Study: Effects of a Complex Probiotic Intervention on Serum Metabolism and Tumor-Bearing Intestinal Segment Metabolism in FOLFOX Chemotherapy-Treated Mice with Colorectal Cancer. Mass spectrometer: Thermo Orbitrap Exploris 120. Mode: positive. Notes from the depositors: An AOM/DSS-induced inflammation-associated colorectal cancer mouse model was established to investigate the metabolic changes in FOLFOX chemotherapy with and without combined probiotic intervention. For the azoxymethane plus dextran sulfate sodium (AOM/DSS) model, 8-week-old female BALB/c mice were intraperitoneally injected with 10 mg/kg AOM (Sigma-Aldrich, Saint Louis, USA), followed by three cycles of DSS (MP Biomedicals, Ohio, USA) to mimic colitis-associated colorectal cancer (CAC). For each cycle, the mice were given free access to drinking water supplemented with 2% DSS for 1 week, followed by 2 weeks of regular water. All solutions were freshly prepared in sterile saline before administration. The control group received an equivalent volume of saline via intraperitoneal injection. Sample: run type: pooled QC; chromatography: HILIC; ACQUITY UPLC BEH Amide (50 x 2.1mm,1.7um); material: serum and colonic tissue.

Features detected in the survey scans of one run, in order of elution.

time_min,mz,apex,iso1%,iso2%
0.55,286.176,3.6e5,-,-
0.55,99.055,3.2e5,-,-
0.55,85.076,2.9e5,-,-
0.56,878.568,3.7e6,57,-
0.56,882.599,3.6e6,59,-
0.56,814.572,2.9e6,52,-
0.56,884.614,2.9e6,47,-
0.56,90.178,2.5e6,-,-
0.56,86.952,2.1e6,-,-
0.56,848.655,1.9e6,-,-
0.56,214.253,1.7e6,17,-
0.56,850.668,1.7e6,-,-
0.56,846.639,1.5e6,-,-
0.56,844.619,1.4e6,-,-
0.56,840.587,1.4e6,-,-
0.56,250.093,1.2e6,-,-
0.56,175.144,1.1e6,-,-
0.56,881.588,1.1e6,-,-
0.56,804.591,1.0e6,-,-
0.56,910.631,1.0e6,-,-
0.56,914.662,9.3e5,-,-
0.56,246.144,7.2e5,-,-
0.56,153.066,6.6e5,-,-
0.56,117.102,6.2e5,-,-
0.56,87.055,4.1e5,-,-
0.56,261.163,2.4e5,-,-
0.57,772.526,3.4e6,46,-
0.57,520.332,3.4e6,28,-
0.57,778.574,3.3e6,52,-
0.57,88.290,3.0e6,-,-
0.57,780.589,2.9e6,42,-
0.57,764.558,2.6e6,40,-
0.57,92.845,2.0e6,-,-
0.57,788.557,2.0e6,63,-
0.57,87.063,1.7e6,-,-
0.57,92.510,1.6e6,-,-
0.57,88.066,1.6e6,-,-
0.57,88.401,1.5e6,-,-
0.57,87.842,1.3e6,-,-
0.57,872.554,1.3e6,-,-
0.57,92.958,1.1e6,-,-
0.57,90.957,1.0e6,-,-
0.57,541.262,9.7e5,-,-
0.57,800.557,8.9e5,-,-
0.57,453.209,8.8e5,-,-
0.57,92.621,8.4e5,-,-
0.57,88.178,8.1e5,-,-
0.57,92.286,6.2e5,-,-
0.57,93.069,6.1e5,-,-
0.57,812.505,5.3e5,-,-
0.58,89.619,3.7e6,-,-
0.58,89.955,2.4e6,-,-
0.58,360.362,1.8e6,-,-
0.58,824.613,1.7e6,53,-
0.58,90.290,1.6e6,-,-
0.58,846.538,1.5e6,69,-
0.58,221.113,1.4e6,-,-
0.58,83.394,8.5e5,-,-
0.58,762.543,7.5e5,-,-
0.58,842.660,7.2e5,-,-
0.58,93.182,6.3e5,-,-
0.58,83.506,4.6e5,-,-
0.58,202.652,3.5e5,-,-
0.58,83.618,3.5e5,-,-
0.59,89.731,2.0e6,-,-
0.59,828.550,2.0e6,41,-
0.59,738.542,1.5e6,36,-
0.59,564.358,1.5e6,23,-
0.59,844.524,1.2e6,58,-
0.59,85.399,1.1e6,-,-
0.59,83.170,9.8e5,-,-
0.59,83.282,4.2e5,-,-
0.59,585.287,4.0e5,-,-
0.59,144.065,3.9e5,-,-
0.59,88.510,3.5e5,-,-
0.59,203.102,3.0e5,-,-
0.60,184.073,1.3e6,-,-
0.60,740.558,1.2e6,40,-
0.60,746.512,1.1e6,48,-
0.60,80.503,1.1e6,-,-
0.60,722.511,8.8e5,67,-
0.60,86.729,7.0e5,-,-
0.60,318.315,6.9e5,-,-
0.60,823.600,6.2e5,-,-
0.60,90.402,4.1e5,-,-
0.60,80.615,4.0e5,-,-
0.60,195.644,3.8e5,-,-
0.60,82.509,2.8e5,-,-
0.61,790.535,2.9e6,42,-
0.61,87.512,2.9e6,12,-
0.61,91.054,2.5e6,-,-
0.61,87.288,2.3e6,-,-
0.61,800.612,1.3e6,58,-
0.61,91.056,1.0e6,-,-
0.61,212.237,8.6e5,-,-
0.61,789.523,4.1e5,-,-
0.61,87.736,4.1e5,-,-
0.61,82.844,3.4e5,-,-
0.61,648.379,3.2e5,-,-
0.61,736.527,3.2e5,-,-
0.62,716.558,2.6e6,52,-
0.62,824.554,1.8e6,56,26
0.62,778.531,1.0e6,52,-
0.62,87.624,8.3e5,-,-
0.62,338.260,7.1e5,-,-
0.62,788.521,5.0e5,-,-
0.62,783.068,4.8e5,-,-
0.62,696.494,3.2e5,-,-
0.62,629.314,3.1e5,-,-
0.62,190.148,3.0e5,-,-
0.63,798.539,3.7e6,52,17
0.63,284.331,3.1e6,26,-
0.63,728.557,1.7e6,50,-
0.63,770.509,1.7e6,43,-
0.63,82.957,1.2e6,-,-
0.63,84.733,1.2e6,-,-
0.63,730.572,1.2e6,33,-
0.63,84.062,8.7e5,-,-
0.63,729.525,7.6e5,-,-
0.63,823.543,7.1e5,-,-
0.63,82.733,6.5e5,-,-
0.63,83.068,5.6e5,-,-
0.63,85.395,5.2e5,-,-
0.63,276.268,5.2e5,-,-
0.63,79.842,4.8e5,-,-
0.63,710.511,3.9e5,-,-
0.63,189.644,3.7e5,-,-
0.63,84.947,3.0e5,-,-
0.63,692.403,2.8e5,-,-
0.63,85.843,2.6e5,-,-
0.63,84.844,2.5e5,-,-
0.64,702.542,2.3e6,43,-
0.64,81.619,2.0e6,-,-
0.64,370.368,1.3e6,28,-
0.64,652.411,1.2e6,-,-
0.64,414.336,1.0e6,30,-
0.64,608.383,1.0e6,40,-
0.64,390.336,9.4e5,-,-
0.64,704.558,9.0e5,55,-
0.64,302.305,6.6e5,-,-
0.64,346.310,4.9e5,-,-
0.64,82.953,4.1e5,-,-
0.64,794.510,3.7e5,-,-
0.64,714.544,3.6e5,-,-
0.66,700.526,1.5e6,46,-
0.66,256.300,1.2e6,28,-
0.66,168.113,6.6e5,-,-
0.66,82.281,3.2e5,-,-
0.67,340.320,1.9e6,21,-
0.67,366.336,1.9e6,29,-
0.67,318.279,1.8e6,27,-
0.67,738.506,8.2e5,61,-
0.67,674.510,6.7e5,40,-
0.67,771.066,5.6e5,-,-
0.67,762.503,4.1e5,-,-
0.67,673.339,3.6e5,-,-
0.67,364.320,3.5e5,-,-
0.67,82.729,3.3e5,-,-
0.67,717.364,2.7e5,-,-
0.67,200.996,2.6e5,-,-
0.67,752.521,2.4e5,-,-
0.68,314.305,5.8e5,-,-
0.68,338.305,3.0e5,-,-
0.69,228.268,2.1e6,14,-
0.69,690.543,1.1e6,50,-
0.69,184.206,1.1e6,-,-
0.69,81.171,6.3e5,-,-
0.69,749.583,4.5e5,-,-
0.69,653.415,4.0e5,-,-
0.69,827.598,3.3e5,-,-
0.69,770.062,3.2e5,-,-
0.69,204.105,2.9e5,-,-
0.69,676.527,2.7e5,-,-
0.70,81.619,2.6e6,-,-
0.70,81.507,2.0e6,-,-
0.70,728.521,1.6e6,-,-
0.70,696.438,1.1e6,28,-
0.70,81.731,1.1e6,-,-
0.70,168.065,1.1e6,-,-
0.70,721.593,1.1e6,-,-
0.70,714.506,8.3e5,45,-
0.70,732.467,6.9e5,61,-
0.70,348.326,6.2e5,-,-
0.70,78.616,5.7e5,-,-
0.70,702.506,4.6e5,-,-
0.70,744.497,3.8e5,-,-
0.70,80.062,3.6e5,-,-
0.70,285.289,3.5e5,-,-
0.70,801.582,3.3e5,-,-
0.70,269.160,3.0e5,-,-
0.70,78.281,2.5e5,-,-
0.70,81.842,2.4e5,-,-
0.71,692.558,2.7e6,41,10
0.71,78.505,1.4e6,-,-
0.71,300.191,1.4e6,19,-
0.71,692.521,1.4e6,45,-
0.71,759.534,1.3e6,-,-
0.71,679.510,7.2e5,-,-
0.71,150.055,6.9e5,-,-
0.71,688.492,3.3e5,-,-
0.71,780.457,2.6e5,-,-
0.71,678.542,2.4e5,-,-
0.72,113.071,1.6e6,-,-
0.72,99.055,6.5e5,-,-
0.72,97.076,6.2e5,-,-
0.72,760.547,6.1e5,-,-
0.72,302.170,4.9e5,-,-
0.72,750.600,4.5e5,-,-
0.72,170.081,4.5e5,-,-
0.72,421.258,4.1e5,-,-
0.72,664.526,3.3e5,-,-
0.72,299.080,3.2e5,-,-
0.72,122.071,3.1e5,-,-
0.72,850.252,3.1e5,-,-
0.72,339.289,2.6e5,-,-
0.72,381.188,2.4e5,-,-
0.73,690.506,9.0e5,38,-
0.73,554.175,7.9e5,52,33
0.73,776.232,7.0e5,60,-
0.73,448.342,7.0e5,37,-
0.73,826.596,6.6e5,-,-
0.73,800.580,5.9e5,-,-
0.73,740.461,5.4e5,-,-
0.73,242.113,4.6e5,-,-
0.73,814.564,4.2e5,-,-
0.73,454.389,2.5e5,-,-
0.74,226.180,2.3e6,12,-
0.74,244.190,1.8e6,-,-
0.74,184.133,6.1e5,-,-
0.74,802.593,5.1e5,54,-
0.74,372.274,5.0e5,-,-
0.74,511.303,4.7e5,-,-
0.74,379.248,4.6e5,-,-
0.74,275.277,4.2e5,-,-
0.74,167.093,3.7e5,-,-
0.74,140.082,3.2e5,-,-
0.74,731.607,3.0e5,-,-
0.74,811.674,2.6e5,-,-
0.74,320.145,2.5e5,-,-
0.75,207.097,3.5e6,-,-
0.75,108.055,2.9e6,6,-
0.75,678.506,1.7e6,-,-
0.75,251.077,1.5e6,12,-
0.75,337.237,1.2e6,21,-
0.75,281.095,1.1e6,19,-
0.75,628.195,1.1e6,64,41
0.75,702.214,1.0e6,70,44
0.75,270.315,6.8e5,-,-
0.75,529.530,4.0e5,-,-
0.75,189.087,3.3e5,-,-
0.75,198.185,3.0e5,-,-
0.75,811.663,2.6e5,-,-
0.75,482.404,2.6e5,-,-
0.75,371.101,2.4e5,-,-
0.77,186.221,2.8e6,-,-
0.77,177.087,2.2e6,-,-
0.77,217.118,2.1e6,-,-
0.77,400.305,9.8e5,31,-
0.77,212.118,9.2e5,-,-
0.77,166.050,8.2e5,-,-
0.77,169.076,7.6e5,-,-
0.77,428.373,7.5e5,41,-
0.77,110.071,6.9e5,-,-
0.77,500.304,6.2e5,33,-
0.77,159.076,6.0e5,-,-
0.77,517.330,5.9e5,-,-
0.77,774.561,5.8e5,47,-
0.77,99.092,4.5e5,-,-
0.77,509.287,4.1e5,-,-
0.77,167.081,4.1e5,-,-
0.77,426.148,4.0e5,-,-
0.77,729.594,3.8e5,-,-
0.77,120.065,3.7e5,-,-
0.77,81.045,3.6e5,-,-
0.77,531.309,3.5e5,-,-
0.77,660.512,2.9e5,-,-
0.77,813.681,2.7e5,-,-
0.77,246.133,2.5e5,-,-
0.77,590.381,2.4e5,-,-
0.78,274.274,2.2e6,-,-
0.78,187.107,5.6e5,-,-
0.78,248.114,3.9e5,-,-
0.78,430.404,3.6e5,-,-
0.78,714.470,3.5e5,-,-
0.78,497.279,3.2e5,-,-
0.78,778.232,3.2e5,-,-
0.78,545.272,2.8e5,-,-
0.78,316.321,2.7e5,-,-
0.79,173.071,1.5e6,12,-
0.79,189.066,6.5e5,-,-
0.79,140.118,5.3e5,-,-
0.79,401.261,4.6e5,40,-
0.79,443.272,2.4e5,-,-
0.80,242.284,1.9e6,17,-
0.80,232.129,1.5e6,-,-
0.80,282.119,7.7e5,-,-
0.80,215.102,6.7e5,-,-
0.80,346.331,6.1e5,-,-
0.80,398.290,5.4e5,-,-
0.80,175.086,4.1e5,-,-
0.80,267.109,3.2e5,-,-
0.80,460.269,2.5e5,-,-
0.81,200.237,2.2e6,13,-
0.81,344.212,1.9e6,23,-
0.81,416.301,1.1e6,-,-
0.81,214.118,9.5e5,-,-
0.81,440.300,8.8e5,-,-
0.81,286.310,7.6e5,-,-
0.81,149.071,7.2e5,-,-
0.81,231.058,3.8e5,-,-
0.81,412.269,3.4e5,-,-
0.81,349.154,3.1e5,-,-
0.81,548.334,2.6e5,-,-
0.82,426.358,6.5e5,-,-
0.82,444.332,4.6e5,-,-
0.82,701.561,4.4e5,-,-
0.82,423.274,3.7e5,-,-
0.82,417.225,3.3e5,-,-
0.83,145.072,7.2e5,-,-
0.83,248.124,6.0e5,-,-
0.83,215.054,3.4e5,-,-
0.83,513.319,3.0e5,-,-
0.83,73.040,2.4e5,-,-
0.84,199.080,1.1e6,-,-
0.84,118.086,4.8e5,-,-
0.84,88.076,3.9e5,-,-
0.84,414.285,3.2e5,-,-
0.84,433.199,2.5e5,-,-
0.85,175.082,1.6e6,-,-
0.85,197.064,9.3e5,-,-
0.85,191.081,5.1e5,-,-
0.85,704.485,5.1e5,-,-
0.85,388.269,4.6e5,-,-
0.85,125.071,4.6e5,-,-
0.85,183.061,4.1e5,-,-
0.85,103.050,3.9e5,-,-
0.85,100.076,2.8e5,-,-
0.86,235.119,1.1e6,-,-
0.86,180.087,1.1e6,-,-
0.86,302.305,4.8e5,-,-
0.86,303.166,3.8e5,-,-
0.88,326.088,8.1e5,-,-
0.88,409.199,5.0e5,-,-
0.88,290.134,4.6e5,-,-
0.88,258.144,3.7e5,-,-
0.88,279.232,3.2e5,-,-
0.88,169.060,3.1e5,-,-
0.88,317.182,3.0e5,-,-
0.88,214.253,3.0e5,-,-
0.88,297.242,2.8e5,-,-
0.88,104.992,2.7e5,-,-
0.89,165.051,1.6e6,-,-
0.89,357.278,1.3e6,-,-
0.89,566.332,1.1e6,32,-
0.89,260.160,1.0e6,-,-
0.89,823.548,9.7e5,-,-
0.89,393.225,7.7e5,23,-
0.89,377.230,5.7e5,-,-
0.89,410.326,5.7e5,-,-
0.89,702.471,5.3e5,-,-
0.89,690.470,5.1e5,38,-
0.89,331.197,5.1e5,-,-
0.89,319.227,4.6e5,-,-
0.89,129.066,3.7e5,-,-
0.89,530.346,3.6e5,-,-
0.89,72.081,3.3e5,-,-
0.89,776.581,3.2e5,-,-
0.89,104.070,3.1e5,-,-
0.89,97.040,2.9e5,-,-
0.89,877.579,2.6e5,-,-
0.89,301.216,2.5e5,-,-
0.89,520.303,2.4e5,-,-
0.90,262.139,1.7e6,-,-
0.90,313.154,1.1e6,22,-
0.90,371.229,6.6e5,-,-
0.90,122.081,5.5e5,-,-
0.90,300.289,4.3e5,-,-
0.90,700.454,3.3e5,-,-
0.90,356.104,3.1e5,-,-
0.90,516.233,3.1e5,-,-
0.90,361.208,3.0e5,-,-
0.90,95.060,3.0e5,-,-
0.90,594.413,2.7e5,-,-
0.90,698.439,2.4e5,-,-
0.91,201.087,3.5e6,10,-
0.91,485.287,2.6e6,23,8
0.91,335.221,1.8e6,23,-
0.91,467.277,1.5e6,25,-
0.91,317.211,1.4e6,22,-
0.91,125.038,9.3e5,-,-
0.91,240.095,7.3e5,-,-
0.91,132.102,6.0e5,-,-
0.91,273.090,5.2e5,-,-
0.91,256.069,4.7e5,-,-
0.91,316.284,3.5e5,-,-
0.91,340.130,3.0e5,-,-
0.91,167.048,2.8e5,-,-
0.91,142.035,2.7e5,-,-
0.91,391.188,2.6e5,-,-
0.91,518.325,2.6e5,-,-
